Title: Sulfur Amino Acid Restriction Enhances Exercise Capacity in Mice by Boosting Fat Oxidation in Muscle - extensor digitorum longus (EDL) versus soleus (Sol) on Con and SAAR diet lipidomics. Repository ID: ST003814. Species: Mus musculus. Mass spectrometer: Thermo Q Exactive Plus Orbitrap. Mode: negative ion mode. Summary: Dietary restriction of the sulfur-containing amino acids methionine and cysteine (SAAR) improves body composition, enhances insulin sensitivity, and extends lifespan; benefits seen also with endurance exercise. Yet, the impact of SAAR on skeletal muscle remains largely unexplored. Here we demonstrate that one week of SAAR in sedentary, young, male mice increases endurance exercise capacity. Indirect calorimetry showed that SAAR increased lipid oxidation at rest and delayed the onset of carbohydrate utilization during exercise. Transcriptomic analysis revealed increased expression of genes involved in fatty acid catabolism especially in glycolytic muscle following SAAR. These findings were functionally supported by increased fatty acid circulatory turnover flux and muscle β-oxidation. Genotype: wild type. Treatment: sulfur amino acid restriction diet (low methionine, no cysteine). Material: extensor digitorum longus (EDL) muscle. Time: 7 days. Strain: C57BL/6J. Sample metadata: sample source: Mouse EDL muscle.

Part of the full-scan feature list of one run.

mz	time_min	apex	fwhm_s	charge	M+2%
255.823	5.57	7.2e6	34	-	-
257.819	5.57	6.9e6	35	-	-
219.846	5.57	3.4e6	31	-	-
259.816	5.57	2.4e6	35	-	-
221.843	5.57	2.3e6	31	-	-
263.853	5.57	1.1e6	31	-	-
215.129	5.95	2.0e6	14	1	-
435.203	5.99	1.0e6	41	1	-
242.176	6.02	3.5e6	10	1	-
241.145	6.07	9.5e5	42	1	-
268.192	6.09	1.7e6	8	1	-
581.282	6.09	1.5e6	15	-	-
655.319	6.09	1.1e6	15	1	-
405.177	6.11	1.7e6	24	1	6
595.298	6.28	1.7e6	14	1	-
521.261	6.30	3.1e6	14	1	-
299.187	6.30	2.1e6	15	1	-
557.238	6.30	1.3e6	17	1	29
329.176	6.32	4.8e6	15	1	-
447.224	6.32	4.5e6	15	1	-
229.145	6.32	1.6e6	11	1	-
483.201	6.32	1.6e6	14	1	30
493.230	6.32	8.4e5	15	1	-
509.261	6.35	1.3e6	18	1	-
653.340	6.37	1.1e6	21	1	-
651.324	6.37	9.5e5	31	1	-
215.165	6.39	1.4e6	10	-	-
577.287	6.39	1.3e6	32	1	-
255.160	6.39	1.2e6	18	-	-
487.255	6.39	9.0e5	31	-	-
433.208	6.42	6.4e6	11	1	-
268.192	6.42	2.7e6	8	1	-
579.303	6.42	1.6e6	21	1	-
421.172	6.42	1.0e6	8	-	-
409.164	6.42	8.4e5	13	-	-
431.229	6.44	1.9e6	19	1	-
435.224	6.44	1.2e6	27	-	-
471.201	6.44	9.2e5	13	-	-
313.145	6.46	4.0e6	8	1	-
345.171	6.46	3.9e6	11	1	-
803.392	6.46	2.8e6	11	1	13
505.266	6.46	1.8e6	24	1	-
477.250	6.46	1.3e6	13	1	-
877.429	6.46	1.1e6	8	1	-
325.166	6.46	8.9e5	39	-	-
729.356	6.48	7.3e6	10	1	10
765.332	6.48	1.6e6	8	1	43
271.192	6.48	1.4e6	17	1	-
537.256	6.48	1.1e6	11	-	-
473.240	6.48	1.1e6	28	-	-
567.303	6.48	1.0e6	17	1	-
563.307	6.48	9.1e5	24	-	-
301.202	6.48	8.5e5	32	-	-
213.150	6.51	1.6e7	10	1	-
243.160	6.51	3.5e6	24	1	-
511.276	6.51	1.0e6	10	-	-
718.314	6.51	8.9e5	10	1	-
269.140	6.51	8.7e5	18	-	-
489.271	6.51	8.4e5	26	1	-
655.319	6.53	1.4e7	11	1	9
691.296	6.53	3.4e6	10	1	34
493.267	6.53	1.5e6	17	1	-
311.150	6.53	8.1e5	15	-	-
297.171	6.55	2.2e6	11	1	-
223.028	6.55	2.0e6	8	-	-
787.397	6.55	1.9e6	12	1	-
437.240	6.55	9.7e5	8	-	-
417.214	6.55	9.2e5	31	-	-
499.196	6.55	8.1e5	12	-	-
617.259	6.58	5.8e6	11	1	34
209.155	6.58	5.2e6	10	1	-
253.145	6.58	2.7e6	11	1	-
416.022	6.58	2.3e6	8	-	-
269.176	6.58	1.8e6	26	1	-
644.277	6.58	1.7e6	11	1	-
461.204	6.58	1.7e6	10	1	-
503.250	6.58	1.0e6	26	1	-
463.220	6.58	8.1e5	15	-	-
581.282	6.60	2.3e7	8	1	8
265.148	6.60	1.3e7	10	1	5
713.361	6.60	4.1e6	11	1	10
297.153	6.60	2.6e6	8	1	-
311.169	6.60	1.5e6	8	-	-
637.308	6.60	1.2e6	17	1	-
325.185	6.60	1.1e6	8	-	-
749.338	6.60	1.1e6	11	1	54
635.329	6.60	9.9e5	28	1	-
339.200	6.60	8.9e5	8	-	-
421.227	6.60	8.1e5	8	-	-
477.235	6.62	8.8e6	15	1	-
639.324	6.62	8.3e6	10	1	8
227.165	6.62	5.0e6	12	1	-
675.301	6.62	2.5e6	10	1	36
475.256	6.62	2.1e6	19	1	-
771.402	6.62	1.4e6	11	1	-
325.202	6.62	1.1e6	49	-	-
561.292	6.62	9.8e5	31	1	-
459.261	6.62	9.7e5	17	-	-
711.344	6.62	9.1e5	18	1	-
539.227	6.62	8.7e5	25	-	-
523.276	6.62	8.6e5	18	-	-
507.245	6.65	1.2e7	10	1	5
567.267	6.65	9.1e6	10	1	11
543.222	6.65	6.1e6	10	1	32
449.203	6.65	5.0e6	8	1	-
373.187	6.65	2.8e6	10	1	-
697.365	6.65	2.2e6	11	1	-
461.240	6.65	2.2e6	12	1	-
570.241	6.65	2.1e6	10	1	-
281.176	6.65	1.9e6	15	1	-
843.424	6.65	1.8e6	12	1	-
563.272	6.65	1.6e6	29	1	-
489.235	6.65	1.3e6	24	-	-
453.190	6.65	1.2e6	17	1	-
519.282	6.65	1.1e6	21	1	-
917.460	6.65	1.0e6	11	1	-
565.287	6.67	9.9e6	11	1	6
601.264	6.67	3.1e6	12	1	39
623.329	6.67	3.0e6	19	1	-
547.276	6.67	1.8e6	25	1	-
517.266	6.67	1.2e6	17	1	-
659.308	6.67	1.2e6	12	1	58
681.370	6.67	9.0e5	22	1	-
519.245	6.67	8.6e5	25	-	-
493.229	6.69	3.3e7	8	1	6
491.250	6.69	5.4e6	21	1	-
549.292	6.69	3.8e6	21	1	-
551.272	6.69	2.7e6	12	1	17
527.227	6.69	2.7e6	12	1	33
769.387	6.69	2.7e6	12	1	-
533.261	6.69	2.1e6	19	1	-
585.269	6.69	1.3e6	22	1	39
827.429	6.69	1.3e6	12	1	-
607.334	6.69	1.3e6	25	1	-
531.281	6.69	1.2e6	21	1	-
628.283	6.69	1.0e6	12	1	-
805.363	6.69	1.0e6	12	1	32
554.246	6.69	9.3e5	12	-	-
608.301	6.69	8.4e5	28	-	-
663.360	6.69	8.3e5	18	1	-
469.185	6.72	5.0e6	10	1	30
307.155	6.72	2.7e6	10	1	-
549.257	6.72	1.8e6	11	1	-
535.277	6.72	1.7e6	28	1	-
679.356	6.72	1.6e6	21	1	-
605.318	6.72	1.6e6	19	1	-
583.254	6.72	1.3e6	14	-	-
533.297	6.72	1.3e6	22	1	-
641.297	6.72	9.7e5	19	1	-
755.370	6.72	9.4e5	11	1	-
511.232	6.72	9.3e5	21	1	-
509.216	6.72	8.5e5	14	-	-
589.323	6.72	8.4e5	18	-	-
695.351	6.74	2.8e6	14	1	-
753.392	6.74	1.7e6	17	1	-
731.327	6.74	1.5e6	12	1	27
349.202	6.74	1.5e6	47	-	-
673.285	6.74	1.3e6	12	1	-
575.308	6.74	9.2e5	22	-	-
737.397	6.74	8.1e5	21	1	-
681.335	6.76	2.0e6	12	1	21
623.292	6.76	2.0e6	17	1	29
369.192	6.76	1.8e6	10	1	-
591.303	6.76	1.7e6	22	1	-
657.290	6.76	1.6e6	17	1	22
665.339	6.76	1.1e6	25	1	-
715.332	6.76	9.1e5	18	1	-
323.187	6.76	8.2e5	32	-	-
283.192	6.79	6.5e6	13	1	-
621.314	6.79	1.7e6	24	1	-
599.248	6.79	1.5e6	12	1	-
296.223	6.79	1.3e6	8	-	-
327.218	6.79	1.3e6	40	-	-
345.148	6.79	1.0e6	10	-	-
277.181	6.81	9.6e5	31	-	-
309.171	6.83	1.2e7	13	1	-
225.150	6.83	1.6e6	11	1	-
321.208	6.85	2.4e6	11	1	-
339.182	6.88	3.4e6	10	1	-
271.134	6.88	3.3e6	8	1	-
267.197	6.88	3.1e6	10	1	-
351.218	6.88	1.6e6	15	1	-
223.134	6.90	2.9e6	11	1	-
359.187	6.90	2.4e6	8	1	-
297.207	6.90	1.4e6	17	1	-
353.234	6.90	1.0e6	21	1	-
265.148	6.92	8.7e6	8	1	4
607.298	6.92	2.3e6	29	-	-
257.176	6.92	1.7e6	21	1	-
211.134	6.95	2.7e6	11	1	-
251.166	6.95	1.3e6	20	1	-
207.139	6.99	5.1e6	11	1	-
241.181	6.99	2.9e6	29	1	-
209.155	6.99	1.8e6	13	1	-
525.250	6.99	1.7e6	18	1	-
219.103	7.02	5.8e6	11	1	-
341.234	7.02	2.9e6	13	1	-
353.197	7.02	1.7e6	11	1	-
239.129	7.04	1.7e7	10	1	-
416.022	7.04	2.3e6	10	1	-
